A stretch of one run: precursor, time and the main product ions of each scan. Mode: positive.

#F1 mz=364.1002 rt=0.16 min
High (over 25%): m/z 152.0701
Mid (5 to 25%): m/z 305.1363 / 153.0705 / 135.0388 / 97.0369
Low (up to 5%): m/z 298.1323 / 249.9020 / 241.9742 / 240.0846 / 199.9774 / 136.0702

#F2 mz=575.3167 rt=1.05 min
High (over 25%): m/z 575.3159 / 234.1540 / 216.1416
Mid (5 to 25%): m/z 557.3018 / 540.3014 / 539.2966 / 396.2190 / 378.2090 / 235.1556 / 232.1365 / 217.1469 / 198.1288
Low (up to 5%): m/z 558.3081 / 521.2779 / 503.2646 / 437.2621 / 397.2313 / 379.2100 / 347.0636 / 236.1558 / 233.1410 / 214.1292

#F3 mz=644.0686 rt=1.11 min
High (over 25%): m/z 644.0672
Mid (5 to 25%): m/z 641.3361 / 359.2274 / 258.9219 / 242.9445 / 232.9303 / 226.9744 / 207.0734 / 191.1005 / 164.9355 / 158.9792 / 122.9340
Low (up to 5%): m/z 623.3420 / 521.2891 / 468.8603 / 378.9344 / 306.8770 / 300.9192 / 274.9066 / 260.9228 / 248.9020 / 190.9269

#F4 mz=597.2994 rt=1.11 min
High (over 25%): m/z 597.2999 / 242.9478
Mid (5 to 25%): m/z 478.2520 / 477.2446 / 447.2354 / 435.2333 / 433.2197 / 357.1884 / 315.1791 / 313.1645 / 258.9236 / 226.9713 / 195.1270 / 190.9255 / 174.9518 / 122.9343 / 106.9574
Low (up to 5%): m/z 434.2186 / 387.2040 / 283.1484 / 237.1394 / 158.9777

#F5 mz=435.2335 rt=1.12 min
High (over 25%): m/z 435.2343 / 315.1792 / 279.1551 / 273.1666 / 195.1285 / 164.9381 / 153.1144
Mid (5 to 25%): m/z 400.2134 / 399.2069 / 316.1801 / 285.1618 / 261.1362 / 258.9179 / 249.1466 / 237.1441 / 232.9288 / 196.1332 / 191.0947 / 173.0596 / 165.1128 / 143.0429 / 122.9363

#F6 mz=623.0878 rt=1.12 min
High (over 25%): m/z 623.0862 / 558.0699 / 540.0532 / 478.0345 / 394.0091 / 258.9205 / 242.9473
Mid (5 to 25%): m/z 541.0533 / 476.0358 / 446.9260 / 416.0113 / 414.0108 / 412.0224 / 362.9526 / 332.8719 / 290.9541 / 269.9632 / 264.8828 / 226.9680 / 190.9245 / 174.9547 / 122.9322

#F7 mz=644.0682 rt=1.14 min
High (over 25%): m/z 644.0709 / 258.9217 / 242.9469 / 190.9277 / 122.9343
Mid (5 to 25%): m/z 642.3571 / 641.3494 / 468.8538 / 368.9122 / 362.9606 / 310.9474 / 304.9237 / 300.9152 / 274.8969 / 260.9268 / 232.9252 / 226.9706 / 220.9551 / 207.0707 / 206.9035 / 124.9340 / 106.9597

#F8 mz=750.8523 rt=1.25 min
High (over 25%): m/z 274.8980 / 258.9224 / 242.9464 / 190.9296 / 122.9347
Mid (5 to 25%): m/z 462.9004 / 410.8835 / 394.9081 / 378.9333 / 342.8946 / 326.9173 / 276.8976 / 260.9215 / 226.9705 / 206.9044 / 174.9554 / 124.9327
Low (up to 5%): m/z 478.8725 / 464.9028 / 412.8841 / 310.9334 / 106.9611

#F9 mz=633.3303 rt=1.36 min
High (over 25%): m/z 615.3093 / 598.3041 / 597.3000 / 579.2868 / 292.1660 / 274.1516 / 246.1560 / 230.1588
Mid (5 to 25%): m/z 616.3164 / 580.2887 / 561.2793 / 535.2957 / 519.2656 / 517.2845 / 453.2472 / 417.2218 / 290.1483 / 256.1402 / 228.1436 / 212.1475 / 194.1326 / 142.0965

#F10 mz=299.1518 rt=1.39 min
High (over 25%): m/z 299.1486 / 179.0947
Mid (5 to 25%): m/z 263.1248 / 181.1078 / 137.0797
Low (up to 5%): m/z 281.1390 / 277.1505 / 273.1640 / 264.1245 / 251.1259 / 239.1267 / 221.1117 / 218.0446 / 209.1094 / 180.1033 / 179.1373 / 169.9836 / 149.0813 / 143.0465 / 135.9847 / 120.0743 / 112.0891

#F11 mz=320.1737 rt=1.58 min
High (over 25%): m/z 237.1090 / 140.0813
Mid (5 to 25%): m/z 303.1435 / 285.1345 / 267.1206 / 265.1420 / 257.1396 / 243.1213 / 241.1376 / 237.1464 / 225.1416 / 211.1296 / 194.0993 / 193.1145 / 191.0974 / 164.1196 / 162.1036 / 130.1159 / 128.0823 / 127.0655 / 125.0827 / 118.0955

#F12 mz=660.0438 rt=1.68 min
High (over 25%): m/z 642.3196 / 641.3220 / 623.2944 / 605.2876 / 587.2790 / 560.3055 / 189.1028
Mid (5 to 25%): m/z 643.3247 / 625.3037 / 624.3039 / 606.2899 / 586.2784 / 579.2924 / 559.3570 / 503.2468 / 465.2565 / 443.2173 / 411.2483 / 272.1498 / 253.1394 / 225.1569 / 142.1011

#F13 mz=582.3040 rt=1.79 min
High (over 25%): m/z 564.2927 / 547.2823 / 546.2764 / 528.2652 / 336.1836
Mid (5 to 25%): m/z 582.3016 / 565.2975 / 548.3257 / 548.2805 / 529.2685 / 510.2565 / 486.2568 / 469.2413 / 468.2431 / 444.2389 / 367.2058 / 366.1993 / 348.1873 / 337.1906 / 324.1852 / 241.1374 / 145.0623

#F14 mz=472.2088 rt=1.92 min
High (over 25%): m/z 436.1812 / 418.1738 / 334.1418 / 316.1300 / 305.1402 / 292.1281 / 288.1340 / 274.1149 / 246.1213 / 226.0901 / 174.0896
Mid (5 to 25%): m/z 454.1898 / 451.2666 / 437.2002 / 390.1783 / 335.1475 / 293.1227 / 228.1021 / 203.0950 / 148.0768 / 142.0644 / 97.0382

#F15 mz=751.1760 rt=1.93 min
High (over 25%): m/z 622.0850 / 130.0969
Mid (5 to 25%): m/z 623.0899
Low (up to 5%): m/z 674.8471 / 649.5790 / 624.1055 / 622.3230 / 621.9496 / 601.3044 / 590.0573 / 576.2916 / 540.0573 / 519.8371 / 478.0336 / 394.0228 / 187.0914 / 132.1052 / 131.1006 / 130.0720

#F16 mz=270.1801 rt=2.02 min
High (over 25%): m/z 270.1795 / 211.1265 / 210.1421 / 183.1287 / 165.1175
Mid (5 to 25%): m/z 253.1534 / 236.1236 / 212.1305 / 184.1325 / 164.1333 / 141.0779 / 120.0918 / 110.0819 / 98.0696
Low (up to 5%): m/z 255.1705 / 185.1162 / 182.1441 / 175.1359 / 166.1214 / 147.1070 / 114.0648 / 113.0844

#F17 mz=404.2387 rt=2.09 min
High (over 25%): m/z 320.1896 / 254.1720 / 225.1422 / 223.1273 / 195.1297 / 141.0773
Mid (5 to 25%): m/z 404.2393 / 386.2281 / 368.2134 / 350.2011 / 332.1877 / 321.1848 / 255.1741 / 242.1729 / 226.1428 / 224.1273 / 196.1341 / 187.1226 / 179.1321 / 142.0811 / 112.0594 / 102.0651

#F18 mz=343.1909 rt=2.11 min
High (over 25%): m/z 189.1040 / 155.0957 / 127.0965
Mid (5 to 25%): m/z 286.1703 / 268.1570 / 128.1000
Low (up to 5%): m/z 303.6830 / 287.1801 / 223.1289 / 222.0911 / 215.1283 / 196.1257 / 179.1332 / 171.0917 / 169.1129 / 159.1272 / 152.0667 / 142.0596 / 141.1136 / 138.0698 / 126.0646 / 112.0580

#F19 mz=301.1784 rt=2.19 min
High (over 25%): m/z 155.0969 / 127.0985
Mid (5 to 25%): m/z 283.1717 / 254.1377 / 245.1506 / 244.1526 / 232.1272 / 228.1335 / 226.1366 / 214.1385 / 208.1266 / 199.1267 / 198.1400 / 197.1283 / 177.0304 / 169.1011 / 157.1064 / 147.0849 / 141.1138 / 137.1301 / 130.0585 / 128.1005

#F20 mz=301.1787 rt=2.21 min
High (over 25%): m/z 155.0938 / 127.0970
Mid (5 to 25%): m/z 301.1783 / 285.1397 / 254.1377 / 244.1545 / 226.1326 / 196.1264 / 169.1105 / 152.0923 / 141.1130 / 138.0681
Low (up to 5%): m/z 283.1638 / 273.1573 / 213.1353 / 193.1524 / 187.0890 / 176.1152 / 167.0765 / 147.0936 / 134.0801 / 128.0891

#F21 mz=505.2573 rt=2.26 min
High (over 25%): m/z 421.2114 / 286.1677 / 263.1287 / 253.1411 / 235.1301 / 233.1110 / 205.1153 / 189.1063 / 112.0607
Mid (5 to 25%): m/z 469.2361 / 452.2221 / 451.2170 / 422.2090 / 343.1906 / 281.1391 / 254.1423 / 206.1169 / 193.1100 / 174.0899 / 156.0829 / 155.0933 / 108.0524

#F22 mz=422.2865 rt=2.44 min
High (over 25%): m/z 338.2390 / 255.1595 / 241.1757 / 225.1448 / 207.1305 / 195.1671 / 180.0777
Mid (5 to 25%): m/z 386.2558 / 380.2013 / 369.2519 / 368.2498 / 350.2321 / 340.1876 / 339.2463 / 339.1880 / 309.1924 / 295.1854 / 260.2173 / 243.2014 / 237.1446 / 150.0712 / 129.1114

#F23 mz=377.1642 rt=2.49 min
High (over 25%): m/z 245.0976 / 217.1018 / 199.0881 / 182.0621 / 133.0717 / 102.0635
Mid (5 to 25%): m/z 375.2066 / 356.6513 / 244.1110 / 240.1203 / 228.0809 / 227.0892 / 203.1171 / 190.1052 / 189.1060 / 181.0765 / 155.0950 / 154.0638 / 150.1044 / 148.0740 / 139.0618 / 130.0585

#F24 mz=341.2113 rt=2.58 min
High (over 25%): m/z 244.1490 / 130.0607
Mid (5 to 25%): m/z 326.1742 / 286.1685 / 284.1505 / 245.1530 / 237.1549 / 227.1202 / 215.1354 / 213.1354 / 211.1237 / 195.0978 / 175.1306 / 169.1082 / 169.0753 / 158.1065 / 155.0931 / 147.0898 / 141.0776 / 139.0260 / 127.0973 / 115.0967

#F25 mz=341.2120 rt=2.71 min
High (over 25%): m/z 322.1375 / 304.1317 / 276.1325 / 258.1168 / 256.1059 / 244.1510 / 210.0994 / 190.0888 / 178.0912 / 161.0827 / 147.0898 / 114.0657
Mid (5 to 25%): m/z 341.2078 / 245.1567 / 227.1239 / 188.1089 / 172.0723 / 168.0806 / 148.0900 / 144.0845 / 130.0597 / 126.0696

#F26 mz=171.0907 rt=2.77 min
High (over 25%): m/z 171.0901
Mid (5 to 25%): m/z 169.0584 / 153.0264 / 143.0940 / 134.0702 / 125.0851 / 124.0819 / 122.0708 / 117.0142 / 110.0720 / 99.8574

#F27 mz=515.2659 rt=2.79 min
High (over 25%): m/z 515.2668 / 386.2122 / 155.0580
Mid (5 to 25%): m/z 478.2538 / 471.2629 / 455.2625 / 416.2288 / 390.1906 / 351.1755 / 329.1889 / 317.1203 / 311.1755 / 297.1436 / 294.1420 / 270.0957 / 269.0992 / 227.1001 / 205.0989 / 198.0289 / 172.0878 / 115.0994
Low (up to 5%): m/z 113.0498

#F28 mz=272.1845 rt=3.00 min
High (over 25%): m/z 211.1268
Mid (5 to 25%): m/z 270.1775 / 212.1281 / 210.1369 / 197.1456 / 193.1088 / 183.1255 / 175.1321 / 169.1470 / 165.1181 / 141.0777
Low (up to 5%): m/z 258.1877 / 254.1709 / 231.0498 / 228.1490 / 161.1069 / 158.1015 / 120.0948 / 110.0827 / 100.0834 / 98.1098 / 98.0670

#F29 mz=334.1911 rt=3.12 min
High (over 25%): m/z 159.1254 / 114.0996
Mid (5 to 25%): m/z 283.1555 / 255.1497 / 247.1499 / 225.1392 / 217.0988 / 212.1161 / 207.1341 / 201.1036 / 200.0653 / 187.1299 / 173.1007 / 169.0700 / 162.1048 / 160.1288 / 155.0932 / 149.0715 / 148.0768 / 113.0854 / 110.0686 / 102.0641

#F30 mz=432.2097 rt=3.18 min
High (over 25%): m/z 189.1029
Mid (5 to 25%): m/z 387.2396 / 328.1783 / 258.1717 / 231.1159 / 190.1040 / 183.1374 / 180.1314 / 173.0695 / 145.0745 / 111.0540
Low (up to 5%): m/z 430.2669 / 412.2252 / 388.2422 / 373.2152 / 335.0186 / 289.1777 / 260.1431 / 244.1147 / 225.1114 / 212.1700 / 100.0495

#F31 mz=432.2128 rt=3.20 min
High (over 25%): m/z 189.1035
Mid (5 to 25%): m/z 395.2343 / 190.1068 / 173.0686 / 145.0738
Low (up to 5%): m/z 388.2400 / 387.2308 / 369.2227 / 328.1825 / 287.1691 / 281.1466 / 258.1741 / 231.1196 / 224.1169 / 199.1280 / 199.0831 / 191.1088 / 183.1384 / 152.0956 / 141.1135 / 130.0674 / 112.0571

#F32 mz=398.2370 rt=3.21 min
High (over 25%): m/z 223.1737 / 178.1501 / 110.0810
Mid (5 to 25%): m/z 398.2417 / 380.0479 / 362.2058 / 344.0244 / 323.1655 / 317.6579 / 290.0122 / 286.1710 / 266.0051 / 251.1785 / 224.1770 / 206.1449 / 189.1041 / 176.1009 / 159.0927 / 112.0472 / 111.1229 / 97.0553 / 97.0431

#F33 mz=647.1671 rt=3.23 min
High (over 25%): m/z 112.0597
Mid (5 to 25%): m/z 644.0928 / 609.6381 / 591.3043 / 554.2777 / 538.0342 / 534.0052 / 500.4294 / 437.7934 / 437.7222 / 410.2156 / 350.1546 / 335.1959 / 325.0859 / 324.0846 / 287.1668 / 248.1313 / 227.1270 / 213.1466 / 173.0763 / 172.1289 / 113.0618

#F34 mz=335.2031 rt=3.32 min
High (over 25%): m/z 189.1070 / 187.1235 / 159.1253
Mid (5 to 25%): m/z 320.1602 / 305.6786 / 273.1734 / 256.1329 / 253.1422 / 234.1553 / 226.1510 / 220.1202 / 216.1157 / 207.1379 / 173.1406 / 166.0660 / 160.1297 / 159.0128 / 150.0808 / 148.0903 / 148.0687 / 110.0692 / 98.1073

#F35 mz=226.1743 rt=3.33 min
High (over 25%): m/z 209.1458 / 181.1471 / 154.0877 / 125.0814
Mid (5 to 25%): m/z 210.1585 / 155.0890 / 153.0802 / 141.0791 / 126.0806
Low (up to 5%): m/z 204.0802 / 202.9872 / 185.9628 / 184.9680 / 176.9411 / 169.1112 / 148.9518 / 139.0999 / 137.1290 / 125.1227 / 125.0590 / 113.0356 / 110.0751

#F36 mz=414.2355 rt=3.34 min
High (over 25%): m/z 414.2349 / 301.1768 / 244.1486 / 171.0904 / 155.0951 / 147.0885 / 143.0966
Mid (5 to 25%): m/z 396.2111 / 392.2021 / 309.1372 / 286.1734 / 268.1507 / 245.1523 / 227.1229 / 204.1145 / 189.1045 / 169.1104 / 156.0996 / 141.1194 / 130.0613 / 127.0990 / 110.0812

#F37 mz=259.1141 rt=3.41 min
High (over 25%): m/z 259.1158 / 213.1031 / 195.0933 / 167.0964 / 149.0822 / 141.0821
Mid (5 to 25%): m/z 255.2026 / 241.1089 / 228.1469 / 225.1385 / 215.1517 / 211.2226 / 197.1099 / 196.0995 / 177.0735 / 176.0972 / 169.1049 / 168.1157 / 168.0996 / 142.0841 / 129.0769 / 121.0914

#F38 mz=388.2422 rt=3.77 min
High (over 25%): m/z 304.1909 / 209.1474 / 207.1317 / 179.1342
Mid (5 to 25%): m/z 370.2399 / 352.2114 / 335.2042 / 334.2021 / 316.1953 / 306.1931 / 305.1957 / 264.1642 / 232.1319 / 228.1426 / 226.1711 / 222.1364 / 210.1494 / 194.1468 / 193.1182 / 191.1359 / 180.1382 / 125.0832

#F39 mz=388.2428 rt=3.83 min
High (over 25%): m/z 304.1923 / 209.1462 / 207.1315 / 179.1329
Mid (5 to 25%): m/z 370.2324 / 352.2227 / 334.2025 / 316.1908 / 305.1942 / 226.1720 / 210.1465 / 181.1457 / 125.0817
Low (up to 5%): m/z 388.2433 / 306.2012 / 238.1734 / 222.1383 / 180.1407 / 174.1016 / 170.0640 / 164.1187 / 148.0915

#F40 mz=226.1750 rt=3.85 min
High (over 25%): m/z 209.1458 / 154.0872 / 125.0819
Mid (5 to 25%): m/z 226.1778 / 210.1501 / 181.1478
Low (up to 5%): m/z 204.9527 / 182.1529 / 179.0643 / 175.1329 / 165.0814 / 161.9794 / 155.0909 / 136.1357 / 126.0795 / 121.0851 / 120.0948 / 114.0632 / 110.0340 / 105.0805 / 98.0681 / 97.0855

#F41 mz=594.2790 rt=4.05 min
High (over 25%): m/z 352.1365 / 189.1028
Mid (5 to 25%): m/z 577.3317 / 560.3088 / 556.2789 / 542.3098 / 540.2585 / 510.2290 / 466.2260 / 444.2858 / 402.2343 / 370.1425 / 324.1474 / 299.1098 / 281.1037 / 260.1434 / 251.0927 / 237.0996 / 207.0938 / 190.1052 / 179.0965 / 150.0670

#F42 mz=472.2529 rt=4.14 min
High (over 25%): m/z 472.2563
Mid (5 to 25%): m/z 397.2253 / 344.1900 / 343.1978 / 286.1675 / 268.2086 / 268.1664 / 251.1353 / 244.1140 / 240.1684 / 233.1221 / 223.1449 / 210.1184 / 209.1086 / 208.1005 / 206.1122 / 206.0942 / 205.1006 / 187.1285 / 187.0886 / 127.0970 / 115.0965

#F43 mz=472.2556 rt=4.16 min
High (over 25%): m/z 472.2565
Mid (5 to 25%): m/z 344.1988 / 343.2047 / 327.1810 / 308.1635 / 297.1993 / 297.1788 / 268.1669 / 251.1362 / 240.1627 / 226.1384 / 209.1067 / 206.1060 / 205.1010 / 187.0868 / 181.1107 / 173.1059 / 170.0577 / 154.1083 / 138.0693 / 124.0841 / 115.0937

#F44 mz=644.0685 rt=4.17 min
High (over 25%): m/z 365.8935 / 347.8824
Mid (5 to 25%): m/z 445.8653 / 368.9081 / 350.8976 / 348.8853 / 288.9237 / 285.9254 / 272.9168 / 268.9158 / 267.9087 / 249.8950
Low (up to 5%): m/z 403.9875 / 403.2626 / 370.8885 / 367.8923 / 347.0664 / 290.9236 / 274.1606 / 247.1448 / 196.9768 / 154.0800

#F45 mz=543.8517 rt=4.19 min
High (over 25%): m/z 365.8911 / 285.9222 / 268.9175 / 267.9059
Mid (5 to 25%): m/z 450.2389 / 368.9013 / 366.8926 / 363.8861 / 348.8802 / 347.8849 / 309.1739 / 302.1687 / 286.9160 / 266.9214 / 260.1476 / 249.8960 / 228.1450 / 205.0792 / 152.0655 / 148.9904 / 130.0604 / 110.0850

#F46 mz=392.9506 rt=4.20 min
High (over 25%): m/z 196.9789 / 98.9928
Mid (5 to 25%): m/z 308.1537 / 117.0029
Low (up to 5%): m/z 374.1823 / 357.1590 / 356.1780 / 320.1568 / 314.1628 / 310.1650 / 309.1485 / 292.1515 / 276.1567 / 262.1416 / 242.1291 / 213.1066 / 211.0361 / 201.0545 / 184.1214 / 183.0421 / 161.0735 / 155.1309

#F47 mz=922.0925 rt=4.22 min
High (over 25%): m/z 922.0970 / 430.8987
Mid (5 to 25%): m/z 528.8812 / 350.9293
Low (up to 5%): m/z 790.1450 / 686.8472 / 586.7628 / 578.3340 / 548.8127 / 531.7177 / 526.8233 / 518.7898 / 473.2537 / 453.7063 / 432.9348 / 431.2395 / 428.6599 / 392.9648 / 296.9505 / 286.1763 / 218.9788 / 180.0748

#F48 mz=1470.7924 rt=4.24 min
High (over 25%): m/z 686.9054 / 588.9181 / 490.9341 / 392.9518 / 294.9633 / 196.9780
Mid (5 to 25%): m/z 1078.8792 / 980.8513 / 882.8900 / 784.9006 / 590.9292 / 492.9411 / 116.0185
Low (up to 5%): m/z 1236.8486 / 786.9077 / 786.3386 / 591.8577 / 489.2063 / 487.3005 / 394.9583 / 316.9378 / 98.9941

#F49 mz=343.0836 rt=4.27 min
High (over 25%): m/z 113.0447
Mid (5 to 25%): m/z 326.1523 / 308.1393 / 281.1450 / 280.1440 / 184.0791 / 165.0702 / 148.0854 / 147.0564 / 138.0669 / 136.0866 / 123.0550 / 105.0421 / 96.0164
Low (up to 5%): m/z 245.1049 / 244.1186 / 178.1042 / 161.0782 / 152.0683 / 119.0624 / 114.0424 / 95.0586

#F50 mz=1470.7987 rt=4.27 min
High (over 25%): m/z 686.9000 / 588.9219 / 490.9336 / 392.9502 / 294.9642 / 196.9783
Mid (5 to 25%): m/z 1274.7941 / 1078.8448 / 980.8838 / 882.8642 / 784.8941 / 492.9376
Low (up to 5%): m/z 735.0067 / 725.6610 / 583.2883 / 491.0057 / 444.0853 / 393.0569 / 392.9016 / 343.0827 / 296.9658 / 198.9823

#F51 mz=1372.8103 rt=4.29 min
High (over 25%): m/z 588.9181 / 490.9387 / 392.9500 / 294.9640 / 196.9792
Mid (5 to 25%): m/z 980.8500 / 784.9088 / 686.9086 / 393.9606
Low (up to 5%): m/z 1078.9056 / 882.8625 / 782.5449 / 539.0584 / 521.1036 / 492.9196 / 490.8692 / 394.9421 / 388.2334 / 343.0782 / 296.9616 / 245.1059 / 98.9935

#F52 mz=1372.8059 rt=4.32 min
High (over 25%): m/z 588.9278 / 490.9357 / 392.9491 / 294.9646 / 196.9784
Mid (5 to 25%): m/z 980.8591 / 784.8975 / 686.9031 / 394.9555 / 245.0986 / 98.9974
Low (up to 5%): m/z 1078.8888 / 884.2189 / 882.8717 / 786.8934 / 590.9255 / 490.8752 / 485.9798 / 392.9024 / 388.2326 / 343.0905 / 279.0780

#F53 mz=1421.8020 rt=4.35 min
High (over 25%): m/z 784.9023 / 686.9127 / 588.9265 / 490.9366 / 392.9510 / 294.9659 / 196.9780
Mid (5 to 25%): m/z 1078.8693 / 980.8634 / 882.8702 / 641.8297 / 590.9251 / 441.0802 / 394.9545 / 343.0825 / 245.0934 / 98.9918
Low (up to 5%): m/z 1078.9189 / 1078.8402 / 806.4684 / 412.2010 / 301.1655

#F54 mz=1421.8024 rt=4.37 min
High (over 25%): m/z 686.9086 / 588.9239 / 490.9356 / 392.9515 / 294.9648 / 196.9784
Mid (5 to 25%): m/z 980.8694 / 882.8769 / 784.8784 / 441.0794 / 98.9907
Low (up to 5%): m/z 1274.8286 / 1176.8306 / 1078.8560 / 920.8331 / 523.1436 / 492.9322 / 488.1667 / 468.1907 / 394.9553 / 261.0608 / 245.0902

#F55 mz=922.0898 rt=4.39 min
High (over 25%): m/z 922.0884 / 430.8987
Mid (5 to 25%): m/z 528.8929 / 350.9290 / 332.9141 / 196.9820
Low (up to 5%): m/z 907.0356 / 573.2491 / 450.9316 / 448.9070 / 436.8361 / 432.3045 / 416.8944 / 389.6930 / 379.2182 / 368.9555 / 294.9550 / 280.2010 / 136.9525 / 120.9766

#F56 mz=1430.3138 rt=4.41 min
High (over 25%): m/z 392.9491 / 294.9634 / 196.9772
Mid (5 to 25%): m/z 997.9086 / 980.8533 / 806.8752 / 784.9282 / 784.8795 / 686.9077 / 605.9503 / 588.9212 / 507.9496 / 490.9376 / 409.9724 / 311.9937 / 214.0058 / 98.9926
Low (up to 5%): m/z 735.3473 / 709.0355 / 512.9397 / 432.8986 / 198.8922

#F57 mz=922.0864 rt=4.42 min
High (over 25%): m/z 922.0905 / 430.9005 / 350.9314
Mid (5 to 25%): m/z 528.8900 / 416.8915 / 332.9147 / 234.9330 / 136.9539
Low (up to 5%): m/z 914.5495 / 790.0593 / 626.8224 / 580.7817 / 514.2821 / 486.2801 / 477.2592 / 432.9014 / 430.2613 / 416.9377 / 376.1973 / 336.6941 / 317.6803 / 172.0907

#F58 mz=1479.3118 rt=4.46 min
High (over 25%): m/z 490.9359 / 392.9491 / 294.9618 / 196.9813
Mid (5 to 25%): m/z 1095.8813 / 904.8563 / 882.8663 / 806.8641 / 801.9227 / 784.9044 / 695.3444 / 686.8952 / 610.8849 / 605.9358 / 600.0228 / 588.9205 / 545.7665 / 507.9677 / 448.2635 / 414.9308 / 311.9965 / 98.9910

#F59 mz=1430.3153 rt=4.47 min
High (over 25%): m/z 588.9191 / 392.9503 / 294.9650 / 196.9793 / 98.9943
Mid (5 to 25%): m/z 1095.8540 / 997.8901 / 904.8621 / 899.9200 / 806.8579 / 708.8860 / 703.9449 / 688.9030 / 686.9159 / 610.9334 / 605.9453 / 543.8471 / 507.9544 / 490.9359 / 414.9294 / 218.9617 / 214.0024

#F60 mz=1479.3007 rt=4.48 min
High (over 25%): m/z 490.9324 / 392.9476 / 294.9605 / 196.9769
Mid (5 to 25%): m/z 1291.8254 / 1002.8610 / 904.8657 / 904.8279 / 899.9647 / 899.9050 / 882.8790 / 801.9078 / 797.1699 / 784.8890 / 694.9203 / 686.8910 / 605.9578 / 590.9188 / 588.9171 / 514.8954 / 507.9673 / 311.9892

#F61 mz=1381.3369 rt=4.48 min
High (over 25%): m/z 490.9429 / 294.9636 / 196.9791
Mid (5 to 25%): m/z 899.9174 / 801.9717 / 801.9148 / 784.8920 / 744.1721 / 686.9094 / 644.7195 / 612.8634 / 610.9123 / 605.9568 / 588.9120 / 507.9527 / 414.9418 / 404.0664 / 403.2720 / 400.9398 / 392.9452 / 214.0046 / 198.9988

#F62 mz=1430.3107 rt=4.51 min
High (over 25%): m/z 490.9295 / 392.9488 / 294.9633 / 196.9771
Mid (5 to 25%): m/z 801.9037 / 784.9029 / 746.8336 / 724.9172 / 708.8934 / 703.9225 / 686.9097 / 648.8621 / 610.9050 / 600.0275 / 588.9093 / 507.9568 / 414.9345 / 409.9721 / 311.9917 / 295.9788 / 218.9604 / 116.0192

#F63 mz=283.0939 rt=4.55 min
High (over 25%): m/z 185.1083 / 139.1004
Mid (5 to 25%): m/z 249.8948 / 227.0518 / 187.1108 / 186.1141 / 185.1469 / 167.0983 / 157.1184 / 157.0988 / 148.1043 / 143.0703 / 137.0797 / 128.0920 / 126.0636 / 111.1008 / 98.9925

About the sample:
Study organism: Colostethus panamansis
Acquired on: maXis
Study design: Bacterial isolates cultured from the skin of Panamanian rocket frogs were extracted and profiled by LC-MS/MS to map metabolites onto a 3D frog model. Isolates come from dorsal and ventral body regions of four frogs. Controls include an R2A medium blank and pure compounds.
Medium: R2A broth
Extract: ethyl acetate
Setting: dorsal skin
Dataset: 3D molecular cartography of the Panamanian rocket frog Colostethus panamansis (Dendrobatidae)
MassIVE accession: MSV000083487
